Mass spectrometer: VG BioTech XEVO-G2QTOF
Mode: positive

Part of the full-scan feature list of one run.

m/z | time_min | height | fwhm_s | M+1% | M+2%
339.108 | 5.20 | 1.1e3 | 8 | - | -
233.190 | 5.20 | 9.0e2 | 4 | - | -
303.230 | 5.20 | 8.8e2 | 4 | 29 | -
399.147 | 5.20 | 7.9e2 | 3 | 26 | -
505.279 | 5.20 | 7.3e2 | 3 | - | -
201.161 | 5.20 | 5.7e2 | 3 | - | -
469.256 | 5.22 | 1.2e3 | 6 | - | -
325.110 | 5.22 | 5.5e2 | 3 | - | -
451.251 | 5.23 | 7.2e2 | 3 | - | -
287.232 | 5.23 | 6.4e2 | 2 | - | -
487.266 | 5.23 | 5.7e2 | 3 | 34 | -
483.308 | 5.23 | 5.3e2 | 2 | 45 | -
327.229 | 5.23 | 5.2e2 | 1 | - | -
305.247 | 5.23 | 1.3e3 | 5 | - | -
1210.525 | 5.23 | 1.5e3 | 2 | - | -
606.268 | 5.23 | 5.4e2 | 3 | - | -
1194.545 | 5.23 | 6.3e2 | 1 | 64 | -
1212.525 | 5.23 | 5.1e2 | 2 | - | -
1131.577 | 5.23 | 5.0e2 | 2 | - | -
1193.526 | 5.24 | 5.8e2 | 3 | - | -
606.277 | 5.24 | 5.6e2 | 2 | - | -
586.233 | 5.24 | 9.7e2 | 1 | - | -
301.215 | 5.24 | 7.2e2 | 4 | - | -
1214.075 | 5.24 | 5.0e2 | 2 | - | -
1113.549 | 5.24 | 1.0e3 | 1 | 56 | -
1213.052 | 5.24 | 7.6e2 | 1 | - | -
459.306 | 5.24 | 6.0e2 | 3 | - | -
1110.588 | 5.24 | 6.0e2 | 1 | - | -
1212.508 | 5.24 | 5.0e2 | 1 | - | -
1214.049 | 5.24 | 1.0e3 | 2 | 82 | -
1130.570 | 5.24 | 7.9e2 | 2 | - | -
1214.032 | 5.24 | 7.1e2 | 1 | 117 | -
1124.523 | 5.24 | 5.7e2 | 2 | - | -
860.312 | 5.24 | 5.6e2 | 4 | - | -
1112.509 | 5.24 | 5.1e2 | 1 | - | -
1112.593 | 5.24 | 8.6e2 | 1 | - | -
425.195 | 5.24 | 5.9e2 | 1 | - | -
1212.598 | 5.25 | 7.2e2 | 2 | - | -
1110.517 | 5.25 | 5.9e2 | 2 | - | -
1113.560 | 5.25 | 1.5e3 | 2 | - | -
